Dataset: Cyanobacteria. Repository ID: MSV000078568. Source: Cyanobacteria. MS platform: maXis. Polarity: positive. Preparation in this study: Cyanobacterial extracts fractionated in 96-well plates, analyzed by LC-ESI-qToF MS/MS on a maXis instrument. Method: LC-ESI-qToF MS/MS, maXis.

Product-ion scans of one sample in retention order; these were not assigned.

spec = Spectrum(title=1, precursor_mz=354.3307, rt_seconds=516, masses=np.array([95.0873, 146.0756, 155.1082, 158.9612, 200.1471, 220.9298, 286.0732, 288.9239, 295.2869, 306.2566, 315.3468, 331.2992, 339.3411, 351.3604]), heights=np.array([51, 52, 46, 51, 51, 92, 54, 100, 61, 57, 66, 47, 51, 48]))

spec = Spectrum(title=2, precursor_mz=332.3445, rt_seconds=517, masses=np.array([105.0691, 107.0957, 122.0974, 129.0717, 140.9594, 152.9421, 249.9020, 264.9621, 274.1399, 281.1632, 285.8814, 291.1140, 303.1960]), heights=np.array([100, 22, 30, 28, 22, 22, 21, 19, 24, 36, 21, 22, 26]))

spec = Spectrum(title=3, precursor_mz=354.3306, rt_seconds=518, masses=np.array([101.0401, 125.0139, 130.9937, 288.9284, 307.2007, 310.2289, 311.1514, 311.9453, 315.1592, 318.1658, 318.6630, 321.2117, 331.2997, 334.2277]), heights=np.array([100, 70, 56, 75, 79, 70, 71, 59, 68, 59, 71, 62, 68, 57]))

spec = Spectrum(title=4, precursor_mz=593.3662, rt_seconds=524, masses=np.array([220.9351, 307.0096, 388.8500, 422.2231, 446.2237, 460.2148, 461.2315, 462.2389, 505.2154, 533.2580, 534.2571, 535.2540, 591.2611, 591.3387]), heights=np.array([50, 31, 34, 35, 31, 41, 39, 47, 40, 100, 50, 36, 35, 31]))

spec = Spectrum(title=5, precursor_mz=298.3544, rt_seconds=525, masses=np.array([127.0763, 130.1206, 158.1617, 171.0274, 184.8775, 197.1011, 228.2313, 229.2251, 231.9819, 232.9316, 235.8780, 239.2305, 257.2462, 280.2562]), heights=np.array([32, 24, 31, 24, 21, 26, 100, 24, 22, 22, 24, 21, 42, 21]))

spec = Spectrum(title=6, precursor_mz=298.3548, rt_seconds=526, masses=np.array([85.0730, 130.1208, 158.9613, 186.1816, 189.2354, 195.0420, 227.9503, 228.2304, 229.2314, 235.2125, 239.2340, 244.1533, 258.2448, 265.0208]), heights=np.array([22, 19, 19, 18, 20, 25, 19, 100, 20, 19, 20, 22, 23, 18]))

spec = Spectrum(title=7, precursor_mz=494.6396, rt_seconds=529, masses=np.array([182.0395, 237.8816, 238.0750, 257.2513, 276.9284, 288.9225, 292.9169, 317.9999, 449.2137, 455.3096, 463.2665, 465.3593, 492.3837, 492.5604]), heights=np.array([51, 54, 99, 64, 48, 100, 57, 48, 51, 55, 54, 60, 49, 51]))

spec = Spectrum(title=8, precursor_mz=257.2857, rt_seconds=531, masses=np.array([103.0744, 117.0889, 121.1015, 123.1147, 145.1214, 149.1330, 167.1385, 173.1464, 177.1650, 187.1668, 195.1424, 197.1352, 219.2112, 220.2131]), heights=np.array([29, 100, 57, 38, 70, 59, 28, 39, 35, 71, 32, 29, 58, 51]))

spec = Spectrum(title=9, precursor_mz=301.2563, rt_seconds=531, masses=np.array([96.0877, 102.0935, 109.1030, 137.1347, 160.0172, 204.0490, 233.9661, 240.2445, 256.2343, 257.2462, 258.2495, 259.2517, 275.2654, 277.2666]), heights=np.array([11, 12, 10, 10, 11, 11, 15, 18, 12, 22, 100, 19, 12, 11]))

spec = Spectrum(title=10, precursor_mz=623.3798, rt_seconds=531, masses=np.array([311.3106, 476.3455, 504.2176, 521.2501, 531.2416, 549.2459, 550.2548, 551.2783, 552.2668, 553.2549, 559.2272, 606.2749, 621.4575, 623.3756]), heights=np.array([33, 34, 43, 33, 100, 51, 72, 33, 38, 40, 43, 34, 33, 37]))

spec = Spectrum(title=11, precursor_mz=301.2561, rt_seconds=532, masses=np.array([95.0865, 103.0740, 110.1034, 111.1162, 153.1298, 188.1684, 222.2272, 240.2388, 241.2412, 257.2071, 257.2469, 258.2505, 259.2512, 276.2634]), heights=np.array([5, 8, 6, 5, 5, 9, 6, 25, 11, 5, 36, 100, 12, 16]))

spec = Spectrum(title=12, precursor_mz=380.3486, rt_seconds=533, masses=np.array([173.1348, 175.1123, 250.1200, 295.1951, 296.1981, 301.2029, 313.2053, 314.2090, 331.2127, 332.2203, 341.2036, 361.2713, 377.3022, 378.3191]), heights=np.array([19, 24, 20, 100, 35, 30, 92, 44, 27, 27, 61, 23, 25, 27]))

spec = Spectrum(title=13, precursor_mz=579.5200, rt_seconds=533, masses=np.array([95.0779, 145.0988, 153.0436, 155.0765, 301.2097, 302.2159, 310.1812, 321.1451, 327.2269, 335.0952, 411.2308, 429.2086, 577.3849, 577.4589]), heights=np.array([4, 5, 4, 4, 100, 16, 5, 5, 4, 5, 5, 5, 6, 6]))

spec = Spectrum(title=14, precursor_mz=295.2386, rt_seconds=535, masses=np.array([101.0586, 123.1180, 137.1301, 142.1255, 160.1323, 166.0469, 215.1056, 219.2101, 227.9688, 239.2352, 257.2458, 275.2536, 285.2231, 293.2495]), heights=np.array([6, 5, 13, 5, 10, 6, 6, 5, 5, 12, 100, 13, 6, 14]))

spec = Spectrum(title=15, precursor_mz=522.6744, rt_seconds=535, masses=np.array([101.0706, 242.9766, 257.2453, 259.2281, 294.0765, 301.2110, 302.1374, 335.0919, 358.2401, 365.1892, 463.1259, 494.2542, 512.4615, 520.2896]), heights=np.array([100, 95, 59, 67, 59, 63, 73, 80, 75, 64, 64, 77, 66, 70]))

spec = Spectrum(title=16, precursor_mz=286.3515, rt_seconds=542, masses=np.array([121.0984, 138.1297, 143.1090, 144.1393, 150.1379, 154.1290, 164.1525, 181.1765, 188.0417, 190.1187, 199.1723, 248.2637, 284.2062, 284.2914]), heights=np.array([13, 13, 13, 15, 17, 18, 12, 12, 13, 13, 16, 12, 14, 100]))

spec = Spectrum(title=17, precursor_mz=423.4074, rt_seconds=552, masses=np.array([109.1012, 137.0932, 211.1029, 217.1806, 269.0578, 285.0256, 288.9205, 289.9216, 298.9468, 363.9210, 377.3223, 385.2450, 394.2823, 421.2253]), heights=np.array([54, 57, 55, 63, 53, 86, 89, 47, 50, 79, 70, 62, 51, 100]))

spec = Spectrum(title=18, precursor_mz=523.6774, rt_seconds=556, masses=np.array([183.1188, 187.1452, 207.1288, 216.9288, 233.1095, 254.0643, 270.3132, 308.9183, 385.8755, 436.2312, 480.8538, 487.3035, 519.3434, 521.3863]), heights=np.array([38, 40, 44, 42, 41, 100, 67, 38, 36, 38, 35, 57, 52, 36]))

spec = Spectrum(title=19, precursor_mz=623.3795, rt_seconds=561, masses=np.array([421.8652, 478.2297, 487.2346, 503.2440, 519.2294, 535.2772, 536.2834, 545.2506, 546.2606, 563.2671, 564.2788, 565.2753, 574.2518, 623.3744]), heights=np.array([23, 33, 26, 32, 35, 26, 23, 100, 81, 41, 31, 26, 38, 34]))

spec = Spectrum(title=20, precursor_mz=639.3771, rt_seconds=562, masses=np.array([451.2141, 452.2155, 466.2325, 492.2211, 503.2366, 504.2556, 509.2727, 535.2754, 536.2687, 537.2529, 552.2689, 553.2790, 563.2592, 579.2582]), heights=np.array([41, 40, 40, 36, 35, 39, 34, 73, 48, 32, 100, 42, 31, 60]))

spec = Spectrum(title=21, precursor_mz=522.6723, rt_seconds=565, masses=np.array([168.0976, 184.8887, 194.1352, 214.1465, 277.2145, 303.1493, 345.7003, 371.1818, 385.2460, 445.2217, 456.7764, 465.1882, 479.2654, 520.5925]), heights=np.array([29, 38, 27, 37, 32, 27, 32, 28, 30, 30, 26, 27, 100, 33]))

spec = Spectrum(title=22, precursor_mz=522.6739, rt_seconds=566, masses=np.array([173.0201, 270.3128, 271.2888, 383.9228, 384.2231, 388.8654, 392.3051, 415.2612, 451.2086, 464.5158, 480.2590, 489.2730, 513.3779, 520.5757]), heights=np.array([46, 52, 40, 43, 40, 44, 47, 51, 64, 41, 46, 41, 47, 100]))

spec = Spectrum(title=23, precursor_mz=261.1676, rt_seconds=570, masses=np.array([109.0972, 148.1161, 177.1386, 219.9583, 258.2845, 259.1150, 259.2786]), heights=np.array([85, 66, 94, 91, 100, 87, 62]))

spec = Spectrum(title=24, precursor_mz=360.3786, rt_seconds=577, masses=np.array([105.0682, 106.0708, 157.0829, 158.9595, 163.0753, 177.1618, 184.8836, 226.9524, 263.1262, 295.0602, 316.6780, 358.2250]), heights=np.array([100, 22, 19, 24, 21, 17, 19, 49, 16, 18, 19, 18]))

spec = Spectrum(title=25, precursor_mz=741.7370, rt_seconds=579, masses=np.array([201.0641, 226.9441, 366.7393, 379.2573, 382.3067, 383.3070, 384.1368, 384.3091, 385.2311, 395.0094, 430.9152, 494.5558, 645.0448, 678.4363]), heights=np.array([5, 7, 4, 5, 100, 13, 6, 11, 7, 5, 4, 5, 5, 4]))

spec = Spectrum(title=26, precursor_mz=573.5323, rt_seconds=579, masses=np.array([207.0963, 219.0968, 226.9516, 241.0296, 253.1445, 276.1515, 331.1478, 437.1659, 437.8028, 492.8357, 504.7830, 524.2838, 555.3856, 570.3112]), heights=np.array([70, 68, 88, 75, 72, 88, 82, 93, 72, 100, 82, 67, 67, 67]))

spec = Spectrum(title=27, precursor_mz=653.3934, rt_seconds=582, masses=np.array([407.2207, 420.2306, 421.2429, 451.2162, 465.2400, 466.2367, 503.2417, 521.2903, 522.3010, 549.2817, 550.2703, 566.2899, 593.2591, 636.2796]), heights=np.array([40, 35, 40, 47, 46, 40, 63, 38, 70, 100, 53, 87, 61, 45]))

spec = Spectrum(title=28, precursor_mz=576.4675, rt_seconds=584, masses=np.array([133.0867, 147.0832, 178.1061, 207.0937, 226.9483, 235.1367, 239.1514, 262.1425, 336.2734, 358.2665, 442.8730, 453.8110, 563.3677, 573.9026]), heights=np.array([100, 80, 70, 70, 82, 73, 68, 80, 76, 68, 89, 86, 77, 74]))

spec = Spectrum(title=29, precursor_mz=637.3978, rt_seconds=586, masses=np.array([226.9510, 362.9251, 365.1164, 430.9146, 485.2204, 502.2278, 503.2504, 515.2393, 559.2701, 560.2542, 569.3270, 588.2637, 619.2866, 635.4590]), heights=np.array([61, 42, 22, 29, 22, 23, 24, 24, 100, 29, 23, 37, 26, 40]))

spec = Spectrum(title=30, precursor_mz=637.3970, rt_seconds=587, masses=np.array([226.9533, 430.9181, 459.2190, 473.2315, 503.2430, 549.2819, 559.2703, 560.2726, 561.2775, 578.2907, 587.2680, 588.2714, 619.2927, 620.2966]), heights=np.array([9, 10, 12, 14, 12, 24, 100, 63, 10, 11, 39, 15, 75, 28]))

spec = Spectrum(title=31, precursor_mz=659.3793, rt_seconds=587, masses=np.array([288.9299, 294.9417, 320.8743, 330.9095, 524.8472, 526.1731, 538.2346, 539.2084, 563.3413, 583.2549, 595.3945, 599.2580, 600.2651, 627.2401]), heights=np.array([36, 33, 36, 38, 36, 43, 33, 42, 36, 62, 33, 70, 44, 100]))

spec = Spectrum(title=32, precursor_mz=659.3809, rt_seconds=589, masses=np.array([252.8761, 337.1053, 485.2102, 537.2374, 538.2228, 583.2690, 584.2642, 599.2685, 627.2563, 628.2687, 631.9117, 641.2698, 642.2781, 657.3653]), heights=np.array([52, 59, 44, 53, 68, 61, 55, 80, 100, 47, 45, 73, 74, 87]))

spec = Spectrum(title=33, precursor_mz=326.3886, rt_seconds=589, masses=np.array([93.0785, 102.1020, 110.0931, 114.0900, 135.0390, 156.8641, 158.1579, 180.9734, 222.8159, 239.2293, 256.2612, 257.2647, 258.2710, 294.8974]), heights=np.array([16, 16, 14, 13, 13, 16, 17, 14, 16, 16, 100, 18, 19, 12]))

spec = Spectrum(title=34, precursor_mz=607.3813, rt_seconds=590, masses=np.array([367.1712, 460.2131, 461.2307, 505.2169, 506.2313, 527.9691, 532.2277, 546.9028, 547.2717, 548.2716, 549.2775, 576.3734, 576.4302, 605.4057]), heights=np.array([17, 19, 18, 23, 20, 18, 21, 17, 100, 62, 18, 19, 19, 18]))

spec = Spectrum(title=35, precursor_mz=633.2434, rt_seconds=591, masses=np.array([226.9506, 362.9232, 430.9141, 473.2308, 485.2378, 503.2385, 549.2910, 559.2708, 560.2776, 578.2982, 587.2650, 588.2671, 619.2892, 620.2878]), heights=np.array([43, 18, 13, 15, 14, 16, 21, 100, 18, 14, 30, 15, 46, 19]))

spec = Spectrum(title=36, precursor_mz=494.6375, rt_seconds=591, masses=np.array([158.9631, 226.9488, 227.9698, 242.2752, 270.3153, 271.3260, 288.9133, 290.9465, 294.9385, 358.3095, 376.9637, 447.8107, 492.5584, 492.8107]), heights=np.array([36, 100, 38, 56, 74, 32, 45, 33, 34, 38, 36, 37, 84, 39]))

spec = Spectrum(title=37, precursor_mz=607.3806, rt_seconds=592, masses=np.array([186.1122, 200.9500, 446.1898, 448.2155, 460.2224, 461.2281, 505.2198, 518.2258, 519.2679, 547.2714, 548.2737, 549.3770, 575.2633, 605.7540]), heights=np.array([18, 23, 28, 17, 65, 28, 21, 19, 30, 100, 37, 18, 22, 18]))

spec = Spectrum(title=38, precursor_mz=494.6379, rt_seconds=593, masses=np.array([226.9479, 242.2816, 270.3137, 288.9189, 294.9369, 362.9235, 378.8124, 406.0424, 409.1442, 453.7878, 456.9041, 462.2841, 471.7976, 492.5396]), heights=np.array([83, 100, 71, 61, 43, 38, 35, 35, 39, 35, 35, 36, 35, 53]))

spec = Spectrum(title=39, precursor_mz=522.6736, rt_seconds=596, masses=np.array([226.9614, 270.3249, 271.3169, 272.3219, 293.1357, 298.1658, 320.8571, 456.2483, 464.5237, 485.2965, 496.7355, 519.3575, 520.3221, 520.5797]), heights=np.array([55, 69, 77, 52, 59, 68, 95, 65, 100, 61, 78, 64, 60, 82]))

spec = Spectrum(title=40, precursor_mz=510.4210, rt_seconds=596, masses=np.array([184.8838, 229.0762, 329.2349, 342.1901, 389.3655, 421.2230, 435.3368, 444.8682, 453.7861, 463.3149, 469.8058, 507.8200, 508.3285, 508.5801]), heights=np.array([8, 8, 8, 8, 8, 8, 8, 8, 9, 8, 8, 8, 8, 100]))

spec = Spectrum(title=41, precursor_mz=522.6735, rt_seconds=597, masses=np.array([133.0914, 224.0615, 226.9574, 244.2503, 270.3127, 318.8670, 335.2561, 383.9961, 443.5215, 470.8241, 503.4286, 518.8157, 519.4323, 520.5793]), heights=np.array([66, 43, 46, 44, 50, 45, 54, 42, 43, 54, 43, 45, 49, 100]))

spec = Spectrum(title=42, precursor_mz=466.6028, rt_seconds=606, masses=np.array([151.1542, 153.1327, 198.9508, 208.1984, 214.2485, 242.2490, 242.2813, 423.3423, 441.1411, 453.3229, 463.6929, 464.2688, 464.3216, 464.7863]), heights=np.array([83, 86, 68, 73, 84, 71, 97, 89, 79, 70, 83, 87, 100, 70]))

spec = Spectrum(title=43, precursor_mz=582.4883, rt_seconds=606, masses=np.array([158.9613, 185.1278, 226.9400, 321.8672, 325.2142, 363.9250, 374.8911, 378.8279, 442.8777, 446.8568, 447.9018, 515.2603, 521.3314, 571.9183]), heights=np.array([100, 94, 75, 75, 83, 79, 83, 75, 77, 77, 85, 79, 77, 87]))

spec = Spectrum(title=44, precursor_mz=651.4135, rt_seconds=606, masses=np.array([226.9505, 392.0688, 477.2243, 513.2311, 549.2853, 550.2759, 559.2715, 560.2721, 561.2675, 577.2856, 578.2939, 587.2643, 633.3074, 649.4465]), heights=np.array([21, 20, 24, 20, 26, 23, 100, 28, 34, 21, 20, 23, 21, 22]))

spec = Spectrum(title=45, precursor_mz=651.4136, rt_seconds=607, masses=np.array([407.2253, 421.2321, 486.2005, 503.2437, 504.2572, 549.2848, 559.2709, 560.2726, 561.2767, 577.2869, 579.2795, 587.2658, 633.3109, 635.3057]), heights=np.array([24, 15, 15, 37, 17, 29, 100, 42, 27, 20, 14, 56, 19, 14]))

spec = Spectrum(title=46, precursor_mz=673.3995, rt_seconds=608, masses=np.array([173.0750, 174.9423, 226.9514, 362.9157, 467.1532, 482.2101, 521.1875, 537.2242, 599.2684, 603.8882, 609.2395, 628.2678, 671.3781, 671.5399]), heights=np.array([42, 39, 100, 42, 40, 37, 43, 72, 87, 39, 84, 52, 51, 38]))

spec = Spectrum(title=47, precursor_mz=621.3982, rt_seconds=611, masses=np.array([146.1151, 453.1673, 460.2196, 461.2335, 462.2403, 474.2298, 487.2348, 533.2547, 561.2829, 562.2867, 563.2858, 593.2809, 619.4161, 621.3936]), heights=np.array([39, 12, 16, 22, 21, 11, 13, 17, 100, 30, 25, 28, 11, 10]))

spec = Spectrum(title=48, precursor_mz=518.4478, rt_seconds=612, masses=np.array([158.9619, 185.1382, 208.2152, 226.9785, 243.9488, 270.3118, 305.1235, 306.1316, 361.1921, 362.2015, 417.2576, 473.3163, 474.3212, 516.3510]), heights=np.array([50, 33, 26, 24, 28, 43, 34, 29, 64, 57, 28, 100, 30, 38]))

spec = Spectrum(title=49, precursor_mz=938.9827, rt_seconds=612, masses=np.array([158.9633, 226.9499, 227.9450, 362.9257, 390.8552, 430.9795, 466.5336, 467.5359, 468.5345, 495.2878, 523.5895, 587.2772, 624.8707, 634.8721]), heights=np.array([16, 28, 8, 9, 10, 9, 100, 47, 10, 13, 11, 8, 8, 15]))

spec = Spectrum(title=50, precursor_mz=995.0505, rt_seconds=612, masses=np.array([184.8864, 209.0373, 226.9520, 362.9203, 455.3177, 473.3148, 495.1356, 498.9113, 521.5873, 522.5959, 522.7126, 523.5948, 524.6109, 546.2774]), heights=np.array([7, 7, 13, 7, 7, 7, 7, 7, 7, 100, 7, 50, 10, 7]))

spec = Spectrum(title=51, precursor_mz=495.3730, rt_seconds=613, masses=np.array([108.0808, 182.0910, 226.2087, 226.9501, 242.2789, 270.3123, 288.9169, 356.4160, 362.9231, 433.3419, 453.7785, 490.4704, 493.3659, 493.5562]), heights=np.array([12, 14, 12, 100, 26, 23, 20, 12, 43, 15, 13, 14, 16, 25]))

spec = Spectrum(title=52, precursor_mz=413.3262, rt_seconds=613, masses=np.array([103.0753, 129.9828, 174.1079, 205.1111, 224.0349, 267.2650, 277.9136, 301.0008, 301.1274, 302.1469, 332.2496, 410.4716, 411.3376, 411.3765]), heights=np.array([37, 43, 36, 39, 42, 39, 47, 46, 65, 57, 37, 100, 39, 49]))

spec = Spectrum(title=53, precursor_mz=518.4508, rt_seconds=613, masses=np.array([200.9625, 203.1067, 263.1588, 305.1252, 306.1244, 361.1868, 379.9280, 417.2558, 451.3810, 473.3131, 474.3123, 475.3282, 485.7921, 516.5267]), heights=np.array([28, 28, 28, 33, 27, 93, 32, 75, 47, 100, 37, 36, 36, 30]))

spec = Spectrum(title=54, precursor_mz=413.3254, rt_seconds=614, masses=np.array([109.1011, 202.0526, 227.0352, 233.1815, 245.1840, 251.1942, 267.2776, 301.1399, 345.2442, 353.2813, 389.8559, 410.4706, 411.1037, 411.4701]), heights=np.array([60, 30, 28, 35, 31, 41, 28, 77, 36, 31, 29, 100, 39, 75]))

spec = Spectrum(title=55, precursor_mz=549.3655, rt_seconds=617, masses=np.array([298.1702, 324.1853, 362.9200, 398.7452, 425.2120, 435.2513, 447.2088, 461.2312, 465.7827, 476.2218, 485.2848, 521.2592, 521.2899, 547.2693]), heights=np.array([30, 31, 32, 39, 31, 60, 42, 100, 42, 32, 33, 48, 56, 39]))

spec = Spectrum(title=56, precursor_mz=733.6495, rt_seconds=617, masses=np.array([133.0912, 158.9664, 226.9502, 259.0914, 260.9270, 275.8878, 306.9034, 362.9250, 382.1236, 404.7925, 430.9119, 441.3088, 690.0941, 731.1303]), heights=np.array([22, 31, 100, 22, 23, 26, 25, 32, 22, 22, 30, 22, 22, 23]))

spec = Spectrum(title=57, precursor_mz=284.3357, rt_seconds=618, masses=np.array([94.9093, 95.0858, 97.1010, 140.1791, 182.1018, 214.2138, 217.0895, 218.2023, 223.2849, 224.1571, 242.1680, 247.1924, 261.7209, 275.2362]), heights=np.array([86, 74, 88, 77, 88, 74, 82, 81, 81, 93, 89, 77, 100, 75]))

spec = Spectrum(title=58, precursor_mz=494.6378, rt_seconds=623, masses=np.array([122.0989, 158.9651, 226.9497, 242.2861, 243.2791, 271.3208, 286.3434, 290.7720, 362.9185, 395.2303, 413.7163, 469.9131, 492.5445, 492.9852]), heights=np.array([26, 40, 100, 36, 28, 24, 24, 23, 55, 25, 23, 25, 44, 23]))

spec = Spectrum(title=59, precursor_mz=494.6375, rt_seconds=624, masses=np.array([156.9883, 226.9516, 270.3081, 288.9244, 362.9225, 387.1498, 395.7214, 409.2680, 410.1604, 430.9216, 492.2864, 492.5497, 492.7836, 492.8222]), heights=np.array([25, 100, 43, 29, 41, 29, 24, 26, 26, 24, 35, 78, 26, 29]))

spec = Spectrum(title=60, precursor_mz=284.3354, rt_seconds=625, masses=np.array([90.9766, 108.9517, 186.8513, 195.1237, 215.8923, 216.9257, 218.1174, 223.1432, 247.2366, 266.2905, 267.7246, 268.2980, 282.1571, 282.2674]), heights=np.array([84, 93, 93, 80, 88, 71, 70, 73, 73, 70, 80, 73, 77, 100]))

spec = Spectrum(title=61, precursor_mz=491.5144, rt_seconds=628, masses=np.array([172.1104, 193.0775, 242.2796, 244.0862, 270.3098, 288.9221, 403.1722, 422.2948, 440.9113, 445.1883, 465.7652, 488.3471, 489.3218, 489.4935]), heights=np.array([50, 55, 89, 54, 89, 54, 56, 49, 58, 56, 49, 100, 86, 77]))

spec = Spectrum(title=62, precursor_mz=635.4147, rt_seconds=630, masses=np.array([158.9612, 226.9495, 362.9248, 430.9093, 460.2224, 461.2405, 533.2458, 533.2869, 561.2844, 562.2885, 563.3010, 564.2967, 565.2896, 633.4788]), heights=np.array([34, 30, 56, 71, 24, 39, 23, 20, 100, 35, 39, 25, 20, 21]))

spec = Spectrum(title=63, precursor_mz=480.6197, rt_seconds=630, masses=np.array([113.1288, 223.1273, 226.9606, 242.2950, 256.2964, 258.9306, 269.2143, 306.8852, 321.7167, 365.8024, 387.2441, 413.2719, 465.5024, 478.5406]), heights=np.array([62, 66, 84, 69, 100, 65, 65, 65, 73, 65, 69, 65, 66, 84]))

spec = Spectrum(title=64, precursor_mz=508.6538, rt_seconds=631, masses=np.array([59.0556, 137.1024, 165.1236, 174.8755, 306.9015, 417.7260, 441.2408, 456.8438, 468.3449, 475.3003, 480.6781, 485.9590, 505.3416, 506.5756]), heights=np.array([58, 62, 56, 47, 100, 63, 49, 49, 60, 64, 58, 57, 68, 57]))

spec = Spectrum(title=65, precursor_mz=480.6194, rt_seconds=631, masses=np.array([140.0637, 214.2459, 216.0382, 228.2337, 254.2868, 256.2617, 257.2530, 257.3001, 259.2983, 282.3132, 350.0875, 447.0708, 450.2915, 478.5514]), heights=np.array([56, 51, 47, 58, 100, 51, 52, 49, 52, 47, 68, 47, 48, 53]))

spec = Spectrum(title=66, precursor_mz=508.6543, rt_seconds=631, masses=np.array([111.1164, 206.8765, 241.2183, 271.3181, 282.1700, 287.7872, 308.8898, 326.0577, 414.7750, 451.7919, 453.7856, 492.5413, 506.3450, 506.5958]), heights=np.array([73, 78, 69, 66, 69, 75, 67, 67, 84, 67, 70, 79, 76, 100]))

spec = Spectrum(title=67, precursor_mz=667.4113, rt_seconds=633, masses=np.array([226.9503, 362.9149, 465.2259, 481.2449, 503.2454, 504.2539, 549.2877, 550.2877, 575.2693, 593.2767, 594.2856, 607.2856, 635.2873, 636.2905]), heights=np.array([43, 37, 51, 27, 41, 24, 47, 24, 23, 100, 40, 49, 28, 22]))

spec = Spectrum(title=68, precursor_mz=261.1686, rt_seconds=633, masses=np.array([140.9933, 155.9654, 162.9487, 247.1176, 259.0811, 259.1129, 259.2801, 261.1710]), heights=np.array([94, 92, 73, 73, 67, 100, 96, 92]))

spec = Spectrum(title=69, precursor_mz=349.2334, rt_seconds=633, masses=np.array([93.0688, 121.0701, 279.9815, 287.1703, 292.8636, 318.1574, 347.1582, 347.1870, 347.2588]), heights=np.array([53, 58, 76, 63, 55, 55, 49, 38, 100]))

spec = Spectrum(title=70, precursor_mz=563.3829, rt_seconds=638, masses=np.array([226.9512, 294.9412, 362.9243, 430.9142, 434.2496, 435.2581, 447.2126, 461.2305, 462.2381, 507.2722, 535.2700, 535.3009, 536.3184, 561.2951]), heights=np.array([43, 57, 52, 65, 82, 75, 37, 42, 65, 53, 100, 69, 32, 33]))

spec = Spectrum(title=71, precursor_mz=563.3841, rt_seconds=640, masses=np.array([226.9515, 294.9399, 362.9244, 430.9144, 435.2541, 436.2607, 447.2167, 448.2286, 461.2331, 507.2788, 534.2671, 535.2967, 536.2797, 536.3057]), heights=np.array([36, 27, 37, 58, 100, 36, 55, 34, 51, 32, 34, 79, 29, 39]))

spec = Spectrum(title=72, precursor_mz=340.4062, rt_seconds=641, masses=np.array([147.0089, 204.9892, 216.1118, 226.9505, 235.1163, 243.2755, 267.2560, 299.1599, 314.9110, 324.1924, 327.2022, 338.1052, 338.1714, 338.3398]), heights=np.array([50, 43, 44, 47, 42, 51, 43, 39, 37, 57, 38, 100, 48, 75]))

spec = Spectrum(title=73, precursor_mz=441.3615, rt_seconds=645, masses=np.array([158.9577, 174.9133, 240.8999, 275.1139, 306.8962, 371.1503, 371.1741, 374.3877, 378.1400, 438.2379, 438.4382, 438.4992, 439.3427, 439.5029]), heights=np.array([16, 17, 20, 20, 17, 20, 25, 19, 17, 28, 16, 100, 17, 62]))

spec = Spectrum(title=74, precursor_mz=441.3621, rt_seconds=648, masses=np.array([158.9649, 184.8844, 208.9518, 226.9501, 234.0770, 238.9025, 305.9212, 306.8892, 371.1639, 427.4065, 438.2390, 438.5024, 439.3311, 439.5035]), heights=np.array([16, 12, 13, 13, 12, 12, 12, 12, 19, 12, 19, 100, 17, 83]))

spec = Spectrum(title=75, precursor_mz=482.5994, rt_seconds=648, masses=np.array([68.9035, 177.1097, 226.2474, 254.2773, 256.2606, 257.2635, 258.2711, 441.2959, 441.3964, 442.3021, 465.4437, 465.5275, 480.5504]), heights=np.array([6, 4, 6, 5, 5, 6, 4, 26, 4, 15, 4, 5, 100]))

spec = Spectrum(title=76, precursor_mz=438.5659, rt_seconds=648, masses=np.array([184.8826, 186.2128, 226.9554, 231.0814, 242.2834, 244.8862, 262.9047, 306.9002, 316.1202, 371.1648, 372.1590, 411.8099]), heights=np.array([57, 67, 71, 48, 78, 47, 54, 42, 47, 100, 37, 58]))

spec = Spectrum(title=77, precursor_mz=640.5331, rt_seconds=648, masses=np.array([173.1513, 226.9516, 227.9488, 242.9256, 420.9101, 472.8189, 556.3634, 557.4483, 611.4241, 619.0562, 637.4338, 637.4698, 638.4849, 638.7443]), heights=np.array([39, 100, 37, 39, 31, 40, 35, 31, 36, 31, 44, 34, 50, 48]))

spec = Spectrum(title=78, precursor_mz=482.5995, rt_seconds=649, masses=np.array([254.2843, 255.2858, 258.2769, 441.2985, 442.3017, 464.5116, 480.5491]), heights=np.array([12, 5, 5, 24, 12, 8, 100]))

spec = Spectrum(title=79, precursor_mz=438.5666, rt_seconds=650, masses=np.array([162.9465, 226.9463, 242.2833, 242.9245, 257.0103, 259.3094, 264.8961, 325.0531, 361.2577, 368.0946, 371.1581, 406.2193, 435.3266, 436.4740]), heights=np.array([83, 65, 97, 73, 61, 59, 62, 79, 68, 59, 100, 76, 64, 71]))

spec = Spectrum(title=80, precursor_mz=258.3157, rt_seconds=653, masses=np.array([188.0229, 188.9793, 215.8895, 240.2739, 256.2956]), heights=np.array([100, 80, 95, 98, 80]))

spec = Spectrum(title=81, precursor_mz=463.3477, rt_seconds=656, masses=np.array([141.1276, 158.9626, 226.9473, 256.9803, 259.9044, 326.8695, 392.1855, 393.2075, 394.2178, 395.2300, 460.2691, 460.8029, 461.2345, 461.2716]), heights=np.array([26, 30, 100, 21, 23, 22, 28, 20, 22, 28, 21, 21, 22, 29]))

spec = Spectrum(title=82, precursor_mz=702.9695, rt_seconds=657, masses=np.array([158.9627, 226.9500, 227.9557, 294.9439, 362.9231, 364.9231, 430.9129, 432.9186, 498.9032, 566.8966, 634.8757, 700.4250, 700.5309, 701.3860]), heights=np.array([34, 58, 11, 11, 33, 10, 100, 10, 18, 11, 11, 13, 13, 22]))

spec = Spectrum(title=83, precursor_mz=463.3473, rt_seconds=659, masses=np.array([123.1214, 158.9641, 166.0853, 179.0022, 202.9872, 214.2512, 226.9492, 242.2808, 275.1596, 326.8768, 362.9277, 393.1906, 395.0086, 461.7862]), heights=np.array([12, 21, 13, 11, 13, 12, 100, 22, 12, 12, 11, 13, 13, 13]))

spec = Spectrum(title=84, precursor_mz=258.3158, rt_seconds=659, masses=np.array([167.1463, 191.9116, 197.1883, 243.0541, 256.1547, 256.2820]), heights=np.array([73, 76, 71, 100, 90, 53]))

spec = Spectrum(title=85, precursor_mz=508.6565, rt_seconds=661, masses=np.array([242.2854, 256.2582, 257.2930, 261.1541, 270.3141, 282.2796, 284.2927, 316.7097, 352.9111, 363.9199, 441.2939, 442.2855, 506.5279, 507.1490]), heights=np.array([46, 62, 45, 62, 53, 46, 58, 53, 52, 46, 100, 69, 65, 57]))

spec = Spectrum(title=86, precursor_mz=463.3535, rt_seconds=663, masses=np.array([147.0106, 158.9635, 214.2524, 226.9497, 245.0934, 254.8756, 277.9958, 352.7894, 360.1934, 393.1960, 425.4518, 460.7964, 461.2804, 461.3775]), heights=np.array([32, 50, 28, 100, 28, 30, 30, 28, 31, 49, 32, 30, 52, 37]))

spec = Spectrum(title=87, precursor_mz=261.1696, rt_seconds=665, masses=np.array([64.0921, 112.0788, 119.0894, 160.1101, 162.9988, 188.9863, 226.2888, 259.1007, 259.1539]), heights=np.array([51, 73, 69, 61, 80, 70, 62, 76, 100]))

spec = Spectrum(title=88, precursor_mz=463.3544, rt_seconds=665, masses=np.array([90.9780, 127.1482, 158.9606, 208.1399, 226.9474, 275.1641, 326.9806, 386.3620, 393.2166, 406.3451, 419.3303, 461.1955, 461.3506, 461.3880]), heights=np.array([23, 23, 26, 29, 100, 27, 24, 22, 22, 24, 32, 23, 23, 22]))

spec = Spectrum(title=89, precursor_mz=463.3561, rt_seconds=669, masses=np.array([180.9989, 186.0919, 226.9500, 227.1306, 227.9622, 256.9575, 275.1671, 294.9604, 393.2615, 401.4055, 460.0591, 460.3878, 460.8662, 461.3612]), heights=np.array([26, 29, 100, 25, 31, 35, 29, 34, 27, 26, 27, 49, 30, 34]))

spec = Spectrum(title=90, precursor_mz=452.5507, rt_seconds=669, masses=np.array([190.9914, 228.2292, 257.2702, 383.1257, 385.1717, 387.0898, 413.2783]), heights=np.array([90, 52, 60, 64, 100, 71, 64]))

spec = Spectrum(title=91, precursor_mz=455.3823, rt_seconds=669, masses=np.array([130.0321, 157.0873, 228.2265, 257.2645, 289.0767, 320.8597, 388.8651, 389.9136, 413.2576, 419.2383, 452.4848, 452.8105, 453.2941, 453.4847]), heights=np.array([46, 33, 46, 41, 35, 58, 36, 37, 36, 39, 86, 33, 34, 100]))
